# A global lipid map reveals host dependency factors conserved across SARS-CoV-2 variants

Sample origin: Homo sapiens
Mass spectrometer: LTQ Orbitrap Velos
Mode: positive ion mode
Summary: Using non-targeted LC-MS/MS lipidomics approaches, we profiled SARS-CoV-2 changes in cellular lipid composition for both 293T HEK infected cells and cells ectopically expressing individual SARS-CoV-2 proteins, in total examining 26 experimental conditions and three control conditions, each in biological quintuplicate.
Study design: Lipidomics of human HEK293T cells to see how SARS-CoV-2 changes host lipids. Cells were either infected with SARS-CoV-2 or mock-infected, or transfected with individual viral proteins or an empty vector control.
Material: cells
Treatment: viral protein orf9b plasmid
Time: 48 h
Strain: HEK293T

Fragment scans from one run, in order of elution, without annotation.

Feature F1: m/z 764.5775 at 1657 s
184.1122(10) 185.1049(7) 313.3072(12) 450.8885(7) 493.3842(12) 497.4980(13) 507.5545(12) 508.4576(23) 521.4056(6) 553.4960(6) 623.6249(10) 663.4742(33) 666.7510(10) 681.8350(11) 704.5919(11) 705.6357(17) 706.4830(11) 721.7013(11) 728.8583(13) 745.7472(39) 746.6942(100) 747.5364(9)

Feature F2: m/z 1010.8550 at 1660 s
400.4662(5) 504.3872(45) 522.3719(11) 630.8430(5) 645.6900(5) 676.0389(3) 718.7076(6) 727.8641(4) 728.6666(29) 746.6843(100) 754.7939(5) 772.6160(4) 825.7748(5) 826.9674(6) 827.8159(19) 898.0239(3) 928.8760(7) 950.7980(45) 951.8224(13) 952.9496(16) 991.9788(4) 993.0145(11)

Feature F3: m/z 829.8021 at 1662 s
523.8283(100) 570.3773(78) 571.2205(59) 812.7151(13)

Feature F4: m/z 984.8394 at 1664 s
381.1002(14) 478.3731(100) 496.3852(28) 506.4578(15) 626.2822(14) 652.6761(13) 700.7647(39) 701.5511(19) 702.7310(13) 728.6894(43) 731.7272(41) 732.6696(40) 733.4842(17) 746.6359(88) 801.9175(33) 924.9456(13) 927.0462(16) 938.8359(33) 965.9377(25) 966.9166(44) 967.8497(18)

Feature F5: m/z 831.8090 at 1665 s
523.5417(10) 524.5406(26) 525.5349(21) 570.6724(41) 571.6072(100) 572.5728(92) 573.1746(4) 813.6746(4) 814.7643(7)

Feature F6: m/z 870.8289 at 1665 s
366.4297(27) 425.4543(22) 473.4478(21) 555.4143(55) 569.7187(35) 575.5588(19) 601.7198(61) 607.5721(31) 634.7932(21) 660.3641(22) 703.6969(19) 715.7338(25) 750.0192(38) 758.9575(17) 784.1485(18) 784.8499(39) 788.7220(37) 802.6525(27) 810.7403(25) 811.8681(35) 852.9583(32) 853.8709(100)

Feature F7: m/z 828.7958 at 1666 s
523.5445(16) 545.5364(8) 546.5543(3) 549.5639(2) 568.7598(3) 569.8556(100) 571.5365(16) 572.5238(6) 573.5383(4) 599.5517(11) 600.5530(5)

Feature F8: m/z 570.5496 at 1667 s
121.0705(6) 123.1653(8) 135.0757(11) 137.0990(6) 149.1147(7) 151.1243(5) 153.1709(2) 158.1854(3) 207.1779(4) 225.1963(52) 254.3122(28) 272.3218(100) 283.3111(2) 299.2815(15) 328.3399(13) 496.6010(10)

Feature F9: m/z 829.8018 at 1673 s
523.4541(15) 524.4807(24) 569.6813(4) 570.5943(51) 571.5512(100) 572.5010(5) 573.4969(7) 574.5197(3) 575.4921(2) 813.7487(5)

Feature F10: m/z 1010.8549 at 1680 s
504.3491(7) 522.4637(5) 592.3747(2) 655.8441(2) 692.3472(2) 728.6512(9) 746.6310(22) 828.0468(3) 881.9315(2) 925.9109(2) 946.5320(2) 950.1246(2) 950.8141(20) 951.7433(12) 952.7773(3) 962.7880(2) 965.8294(4) 966.7090(3) 991.9662(7) 993.1618(9) 994.1550(3) 1010.8406(100)

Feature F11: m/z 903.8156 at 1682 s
535.5287(7) 577.7104(12) 578.5637(11) 579.7102(17) 580.4250(6) 601.4819(9) 602.5023(13) 603.9480(24) 604.6623(28) 606.6505(14) 619.6766(7) 621.3849(33) 623.6257(16) 630.8213(5) 647.7491(10) 762.8340(5) 843.8868(100) 845.8484(12) 868.8709(13) 885.7748(19) 886.7067(57) 887.3547(6)

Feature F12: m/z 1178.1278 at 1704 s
130.9039(5) 131.0154(5) 131.1267(1) 840.8298(1) 1160.1177(1) 1178.1292(100)

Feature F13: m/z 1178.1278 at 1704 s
841.0637(81) 842.0910(18) 914.0891(11) 1160.3165(100) 1161.3245(38) 1162.3762(19)

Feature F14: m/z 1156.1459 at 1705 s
268.3017(8) 338.3076(22) 339.3108(4) 605.6019(100) 606.6050(34) 1156.1462(3)

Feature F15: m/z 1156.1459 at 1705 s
338.3984(23) 587.7270(3) 605.7123(100) 606.4582(46) 1138.1553(14) 1139.1538(2)

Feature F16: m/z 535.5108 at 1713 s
113.0331(21) 123.1111(23) 127.0771(20) 135.1067(25) 137.1794(17) 141.1206(38) 149.0572(22) 151.1196(27) 155.1315(39) 163.1607(18) 165.0825(16) 169.1819(17) 183.0767(21) 219.2012(31) 225.2137(58) 237.1657(63) 281.2260(100) 293.3442(14) 295.3494(31) 307.3835(48) 461.5264(29) 517.5685(32)

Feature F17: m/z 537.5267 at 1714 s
113.1440(9) 125.1506(5) 127.1051(12) 137.1171(9) 141.1871(20) 155.1924(17) 169.1474(14) 183.1769(7) 211.1949(5) 225.2427(25) 257.2993(8) 281.2489(100) 282.2821(20) 295.3558(5) 297.3343(19) 299.3483(16) 309.3718(7) 467.3987(4) 479.3445(4) 504.1701(7) 519.4739(15) 520.2503(5)

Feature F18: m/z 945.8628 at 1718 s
241.2396(10) 304.2851(14) 360.3126(7) 580.7597(13) 591.4580(6) 593.6663(14) 605.6877(8) 606.5359(12) 617.7664(8) 660.8730(16) 661.6953(41) 717.5732(7) 736.7029(14) 744.7538(7) 799.8854(7) 821.8577(18) 835.9893(9) 885.8217(100) 910.1310(9) 927.8998(47) 929.4034(13) 937.2214(7)

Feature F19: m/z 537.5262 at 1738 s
113.1210(14) 123.1232(15) 125.1044(3) 127.1088(26) 137.1448(10) 141.0944(21) 151.1471(5) 155.1072(36) 165.2073(6) 179.1621(4) 221.2728(5) 225.1520(43) 239.2142(28) 253.2837(4) 281.1831(100) 282.0935(4) 297.2648(46) 299.3009(7) 309.3535(7) 504.1063(4) 519.4859(6) 520.2558(3)

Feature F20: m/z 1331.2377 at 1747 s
948.8184(50) 1033.9777(13) 1048.9795(77) 1113.8645(84) 1145.4392(23) 1162.7742(62) 1198.8544(38) 1257.2772(25) 1273.5421(43) 1274.5889(13) 1279.5139(35) 1281.1002(86) 1283.8832(27) 1286.1055(79) 1313.2097(100) 1314.0300(16)

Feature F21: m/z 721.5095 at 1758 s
184.0470(100) 185.1196(12) 364.3130(44) 365.4128(11) 381.6519(13) 397.3948(22) 433.3844(11) 437.2795(25) 533.4894(15) 538.5852(12) 605.8907(13) 613.4208(17) 623.5960(11) 639.4121(25) 652.8005(20) 660.7480(15) 661.6601(31) 663.5854(31) 685.7032(14) 691.8060(14) 702.7432(38) 703.6437(23)

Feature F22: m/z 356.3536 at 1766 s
312.3719(4) 314.7819(59) 321.2582(7) 328.2414(12) 356.3564(100)

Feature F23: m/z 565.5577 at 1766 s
113.1356(17) 125.1099(9) 127.0483(23) 137.0855(10) 141.0928(38) 151.1306(10) 155.1039(45) 169.1082(40) 183.2050(19) 197.1933(25) 211.2149(15) 225.2651(21) 239.2024(27) 253.2368(36) 263.2572(21) 267.3130(8) 281.2387(61) 291.2829(42) 297.3136(41) 299.2762(6) 309.2658(100) 547.5251(7)

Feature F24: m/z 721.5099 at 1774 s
184.0711(100) 397.3007(31) 435.4321(20) 440.7508(17) 457.3993(18) 464.8423(19) 521.3986(18) 577.5325(23) 581.3876(26) 597.5419(30) 623.6298(24) 647.5655(44) 653.3717(18) 660.7581(30) 661.5799(28) 663.3473(52) 675.5406(23) 677.9077(23) 689.6956(29) 691.6343(17) 702.7648(29) 703.7352(48)

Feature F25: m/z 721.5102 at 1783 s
167.1246(14) 184.1213(100) 364.4246(15) 365.4354(24) 397.4268(25) 437.3298(53) 527.5795(19) 561.6393(14) 597.5755(19) 601.4668(21) 636.6563(15) 637.5657(27) 638.6511(23) 639.3785(23) 652.0070(13) 653.1351(31) 661.6715(21) 663.5294(38) 674.9981(17) 702.8438(50) 703.6618(45) 704.7424(13)

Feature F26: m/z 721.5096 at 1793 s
184.0387(80) 184.9501(32) 239.1115(18) 295.0488(20) 364.3076(29) 415.2301(36) 437.3118(41) 465.3189(16) 533.4799(19) 571.2305(38) 581.1918(21) 597.6182(20) 636.3392(30) 639.2045(38) 653.3624(26) 661.6655(17) 663.5289(42) 677.0864(18) 685.8099(15) 687.5749(15) 702.7751(30) 703.6544(100)

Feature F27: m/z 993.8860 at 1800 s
597.5163(6) 599.5082(10) 603.5319(4) 625.5411(41) 627.5677(5) 653.6516(2) 683.6799(4) 689.6604(10) 709.6168(8) 711.6306(82) 712.4681(2) 737.6525(9) 739.7709(7) 993.8956(100)

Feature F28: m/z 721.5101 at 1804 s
184.0800(100) 185.0584(24) 353.3189(22) 364.3917(43) 366.4538(39) 397.3361(60) 437.2576(56) 557.5303(23) 559.3857(16) 577.5070(20) 580.8674(17) 597.6462(17) 601.5267(20) 607.7905(15) 636.3647(41) 639.0804(28) 658.7680(20) 661.2198(31) 661.9921(28) 663.1629(76) 702.9645(33) 703.7009(16)

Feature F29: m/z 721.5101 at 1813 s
184.1175(100) 255.1644(31) 364.4091(41) 365.3869(58) 366.2998(26) 395.1933(33) 397.4722(49) 437.3129(88) 493.8085(44) 557.1800(43) 571.4263(45) 600.4218(42) 601.5928(55) 623.5386(51) 636.5891(85) 639.5042(71) 661.4782(31) 663.4459(66) 665.3841(29) 675.8862(23) 702.8918(74) 704.8751(28)

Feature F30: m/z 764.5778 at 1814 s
184.0342(19) 295.2303(11) 535.4498(13) 623.5993(17) 624.6820(20) 626.6801(11) 638.6670(13) 646.4866(10) 649.0392(14) 652.1671(13) 661.6395(11) 663.2888(41) 674.0989(13) 679.3672(11) 680.2332(12) 682.5582(31) 695.0266(10) 704.5375(24) 705.5779(24) 706.6022(30) 745.6307(47) 746.6472(100)

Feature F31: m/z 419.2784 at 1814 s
127.1635(32) 149.0927(36) 245.0028(5) 255.0403(82) 261.2635(6) 265.3165(19) 269.0541(100) 275.1227(19) 279.3175(7) 292.2284(7) 293.1965(10) 299.2971(7) 303.1309(5) 337.2814(26) 345.4041(5) 351.1442(6) 359.3148(19) 360.7247(11) 361.4093(8) 375.2912(4) 400.4805(5) 401.4248(43)

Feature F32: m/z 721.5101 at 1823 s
184.1390(52) 312.3148(12) 338.3704(19) 365.4253(12) 437.2829(37) 562.3436(20) 569.0480(13) 579.2183(20) 580.4393(16) 581.1373(28) 597.5350(19) 607.5891(17) 623.4677(28) 638.9636(43) 646.3763(14) 653.2159(36) 660.9503(19) 661.6656(18) 663.4504(100) 687.8488(14) 702.8959(23) 703.7599(21)

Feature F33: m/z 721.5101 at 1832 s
184.0140(98) 365.3081(24) 366.3772(41) 397.3245(99) 437.2560(65) 464.3794(22) 465.3746(50) 563.4439(23) 581.5983(24) 601.4056(23) 633.7990(25) 636.0652(32) 636.6765(29) 639.4711(51) 653.2001(64) 661.7941(82) 662.9908(36) 663.6339(36) 676.6533(31) 702.7759(42) 703.7643(100) 704.6476(27)

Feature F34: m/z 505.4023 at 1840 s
164.9224(18) 252.9400(22) 321.0548(17) 335.2422(21) 338.2767(21) 341.1540(16) 360.9441(43) 363.1895(25) 370.8367(20) 417.3818(22) 418.2125(26) 423.1537(56) 429.3119(19) 434.4777(23) 436.9277(86) 445.3183(44) 447.3729(42) 458.9686(23) 463.3915(34) 469.3535(40) 487.3125(100) 488.4673(79)

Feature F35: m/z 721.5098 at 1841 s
184.0245(78) 235.1856(25) 437.2735(44) 465.1603(26) 488.3005(24) 503.7020(29) 557.1650(45) 577.7297(25) 589.6335(32) 595.6653(30) 597.5838(73) 619.6581(26) 623.6714(36) 636.5615(59) 639.2191(100) 639.9462(26) 653.3230(61) 661.4678(60) 663.2975(49) 700.6115(24) 703.0856(64) 703.7666(64)

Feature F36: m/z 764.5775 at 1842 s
167.1429(6) 497.7994(6) 521.6480(14) 552.3910(7) 555.7192(7) 579.7665(6) 624.5548(9) 628.2384(10) 646.6202(5) 663.7100(9) 666.7796(7) 679.1589(8) 679.8730(6) 681.9894(15) 682.8867(15) 704.8193(5) 706.8268(10) 718.7966(9) 720.0038(11) 745.7248(30) 746.6215(100) 747.6879(5)

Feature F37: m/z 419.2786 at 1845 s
127.0616(20) 141.1694(3) 149.0615(12) 165.1327(3) 243.2967(3) 254.9136(58) 268.9601(100) 275.1987(11) 277.1756(3) 293.1318(16) 295.1691(3) 305.2741(2) 334.1856(4) 336.3832(17) 337.2134(19) 345.2299(3) 351.1490(8) 359.1527(6) 361.1605(9) 362.0580(3) 363.1814(6) 401.3296(13)

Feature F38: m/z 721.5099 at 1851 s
184.0262(57) 185.0519(28) 299.7346(21) 364.4275(49) 366.1544(18) 397.3589(47) 437.2312(76) 465.0831(22) 495.3421(22) 557.1254(43) 561.4373(19) 595.4751(24) 597.5845(24) 603.3859(25) 636.4904(37) 639.2125(100) 652.3102(28) 653.3253(88) 661.3912(78) 663.5043(98) 675.7208(20) 703.6575(29)

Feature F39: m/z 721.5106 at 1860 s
184.0567(62) 341.2969(18) 397.3904(30) 437.2790(63) 464.4028(18) 465.3354(59) 575.5414(26) 581.3469(32) 584.8345(26) 594.0255(19) 595.2691(25) 597.5659(34) 603.8612(21) 623.5021(21) 636.7153(20) 637.7496(20) 639.4062(53) 653.2684(42) 661.4377(70) 663.6445(57) 702.7109(21) 703.6125(100)

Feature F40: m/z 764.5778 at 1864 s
184.0421(9) 186.2097(5) 401.6520(5) 463.3362(6) 596.7142(8) 614.2707(7) 614.9325(7) 623.7583(8) 637.1998(9) 663.6486(17) 679.4736(16) 680.9592(12) 696.1854(20) 696.8126(6) 701.4205(5) 703.8436(10) 705.4820(5) 706.6109(12) 721.4933(15) 729.9827(6) 745.7501(27) 746.7402(100)

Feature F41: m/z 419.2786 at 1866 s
85.1077(5) 127.1274(9) 149.0379(9) 248.3150(3) 254.9963(90) 261.2616(5) 269.0229(100) 275.3298(12) 293.1330(12) 295.3397(3) 331.2761(4) 334.1174(4) 336.9426(22) 337.6635(3) 345.2536(4) 351.0945(5) 359.3028(5) 361.3194(10) 363.3639(3) 371.4495(3) 390.6547(3) 401.2896(14)

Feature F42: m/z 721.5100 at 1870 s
184.0423(73) 397.4773(28) 415.1957(32) 465.2587(32) 483.0899(23) 496.9738(26) 517.4270(21) 533.5347(21) 557.3603(26) 563.4761(30) 576.8871(32) 584.7533(20) 597.5849(22) 623.7788(27) 636.5675(24) 639.2034(49) 653.0735(43) 654.0425(23) 661.4000(35) 663.6483(64) 679.7422(20) 703.6675(100)

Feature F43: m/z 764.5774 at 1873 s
510.2870(9) 521.4360(10) 531.5166(9) 576.5947(12) 623.8511(12) 624.7848(13) 627.5690(9) 636.9527(11) 648.3975(15) 663.5627(15) 679.5687(14) 682.2613(21) 683.0302(12) 696.3907(9) 701.5199(9) 703.8998(11) 704.8056(27) 706.5702(24) 721.7633(11) 745.6685(68) 746.6263(100) 747.6714(23)

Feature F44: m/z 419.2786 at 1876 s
141.1319(2) 149.1015(5) 166.1100(2) 254.9778(67) 269.0817(100) 275.1849(16) 279.0019(3) 283.0044(2) 293.2516(6) 301.2258(4) 313.2192(2) 337.2073(14) 351.1335(3) 359.1811(5) 361.3284(3) 401.4451(15)

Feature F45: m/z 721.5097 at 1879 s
184.0522(47) 349.1742(16) 364.4459(28) 397.3557(39) 437.2503(79) 465.1564(23) 469.0773(21) 513.5665(16) 571.0063(35) 577.1848(19) 597.5645(25) 605.1435(22) 617.5513(21) 635.4285(22) 639.2918(100) 653.1943(49) 661.3453(46) 663.5607(22) 667.4938(20) 685.5156(19) 703.6112(55) 704.6740(16)

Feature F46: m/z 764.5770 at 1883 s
492.4352(6) 555.6997(8) 621.3917(9) 624.2925(6) 662.7661(8) 663.5690(11) 679.3502(7) 681.2429(6) 682.1735(18) 696.2957(18) 697.0828(9) 701.5767(10) 704.3081(13) 705.3850(15) 706.4568(23) 720.5912(6) 733.6718(8) 738.8567(6) 741.3461(9) 746.0179(43) 746.6772(100) 747.5162(11)

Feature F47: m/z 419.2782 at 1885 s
141.0006(3) 149.0599(11) 187.1191(4) 253.8799(4) 254.9641(100) 265.3147(3) 268.9939(86) 269.8644(3) 275.1834(4) 293.0885(7) 301.3454(6) 303.1608(6) 306.2897(3) 321.3008(3) 337.2279(13) 351.6617(3) 359.1314(6) 360.8282(8) 363.2233(4) 373.2602(4) 400.4537(5) 401.3121(20)

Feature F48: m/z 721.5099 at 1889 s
184.0453(54) 397.2987(57) 399.3564(14) 437.1810(47) 443.1471(25) 508.4369(13) 567.5146(20) 571.1127(40) 584.9604(15) 591.2767(16) 615.1346(16) 623.6627(29) 636.4415(39) 639.1917(92) 640.1042(22) 653.3000(54) 660.8574(40) 661.5377(43) 663.4792(100) 702.6448(33) 703.9012(22) 704.6401(68)

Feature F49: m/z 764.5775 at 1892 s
184.0109(13) 219.1151(9) 424.7776(14) 475.4378(9) 628.3978(19) 674.5268(16) 678.0997(22) 679.1178(14) 682.1152(40) 683.0364(18) 696.4329(26) 704.2403(10) 705.4702(13) 706.7906(24) 714.3107(9) 716.5592(11) 718.3186(12) 723.4374(11) 733.5027(11) 745.6896(46) 746.6933(100) 747.4403(21)

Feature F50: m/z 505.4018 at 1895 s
239.2466(17) 253.0772(14) 254.9476(11) 265.2437(12) 329.3120(14) 343.2959(11) 349.2990(14) 361.2429(22) 405.7953(12) 418.4900(18) 423.2096(100) 431.4155(17) 437.2843(74) 445.2549(81) 447.2038(33) 448.6610(18) 470.4706(13) 485.1503(22) 486.6617(15) 487.4476(91) 488.4745(65) 496.9901(69)

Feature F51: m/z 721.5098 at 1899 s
184.0239(100) 437.3425(72) 465.4171(31) 554.8213(39) 571.2617(29) 578.6149(21) 581.4628(26) 585.1321(35) 586.0323(28) 597.5894(52) 601.4664(28) 619.4227(31) 623.6302(30) 636.5837(24) 639.3443(38) 647.7712(28) 651.2258(33) 653.0361(82) 661.5865(81) 662.6823(24) 663.6724(51) 702.7653(51)

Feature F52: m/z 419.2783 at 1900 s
149.0791(9) 186.9679(4) 255.0136(48) 265.2507(4) 269.0079(100) 275.2286(9) 279.1579(2) 293.2191(4) 301.2812(8) 327.3471(2) 337.2108(14) 345.2923(3) 351.0671(6) 359.1741(8) 360.9088(4) 363.3466(5) 373.1849(2) 375.2590(2) 401.4478(16) 402.3317(5)

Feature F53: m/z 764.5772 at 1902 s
421.3795(8) 540.6655(7) 570.5758(12) 599.4238(7) 607.5003(13) 614.2775(10) 618.9520(8) 621.7680(12) 643.6016(11) 650.4917(9) 663.7914(11) 665.7250(8) 682.0029(21) 682.8220(34) 696.1904(14) 704.6860(16) 706.1622(24) 718.3657(12) 729.8810(9) 730.7362(14) 745.6160(56) 746.7108(100)

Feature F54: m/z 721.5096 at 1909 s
184.0021(62) 356.2966(14) 397.2369(74) 437.3059(21) 455.1702(14) 465.1451(28) 479.4946(22) 571.1765(54) 578.3593(17) 579.5891(16) 597.5694(33) 617.2673(20) 620.4264(16) 623.3759(19) 636.2597(25) 639.1537(89) 653.2564(50) 661.8417(28) 663.3833(100) 692.3855(21) 702.9512(33) 703.6337(84)

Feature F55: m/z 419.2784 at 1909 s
127.1119(13) 141.1711(2) 149.0538(3) 187.0652(3) 255.0186(71) 265.2959(4) 267.3298(3) 268.9942(100) 275.3377(6) 293.2956(4) 301.2903(9) 337.2379(16) 351.1152(4) 359.2567(7) 400.8316(4) 402.3654(3)

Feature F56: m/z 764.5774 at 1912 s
299.1627(11) 387.4091(12) 493.5749(8) 555.9953(10) 599.6664(8) 601.1605(8) 614.1671(15) 615.3224(11) 661.5996(12) 662.5802(8) 663.4995(36) 679.0007(13) 682.4301(12) 696.0810(15) 696.6852(11) 704.0865(10) 705.0513(10) 706.5921(17) 745.5637(41) 746.6129(100) 747.7059(17) 748.6803(12)

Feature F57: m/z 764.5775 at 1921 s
356.3541(7) 521.2501(8) 532.0932(6) 615.0353(11) 623.4111(9) 624.2623(6) 625.0845(8) 640.7661(7) 663.4659(20) 679.1344(19) 682.0430(13) 682.8632(10) 695.5095(8) 696.4489(18) 704.0105(19) 704.7460(12) 721.2284(9) 729.7896(7) 745.5056(60) 746.5458(100) 747.6467(8) 748.3146(8)

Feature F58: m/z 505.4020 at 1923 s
252.8838(15) 281.2877(10) 286.9532(18) 307.3789(14) 323.2211(11) 331.0025(12) 340.9984(12) 361.2795(15) 369.0109(13) 423.0484(100) 431.3973(19) 436.7331(36) 437.8540(21) 445.3507(52) 447.1514(15) 448.4387(10) 463.4278(18) 471.3127(12) 486.3692(11) 487.4090(41) 488.4240(39) 496.8044(26)

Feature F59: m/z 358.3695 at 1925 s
111.0950(5) 146.0062(2) 175.0945(3) 228.2411(6) 246.1317(5) 256.1695(5) 270.1208(4) 272.2966(3) 273.1654(8) 282.3220(4) 285.0403(6) 286.3529(6) 295.0581(2) 296.3017(6) 297.2574(6) 339.4041(53) 340.4102(100) 341.2631(26) 358.3726(90)

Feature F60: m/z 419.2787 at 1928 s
85.0632(3) 117.0827(2) 127.1150(5) 148.9687(3) 247.1686(3) 254.9112(48) 268.9562(100) 275.0691(12) 293.1784(9) 334.0605(5) 337.2734(19) 351.0729(8) 359.0967(4) 401.3719(9) 402.1807(3)
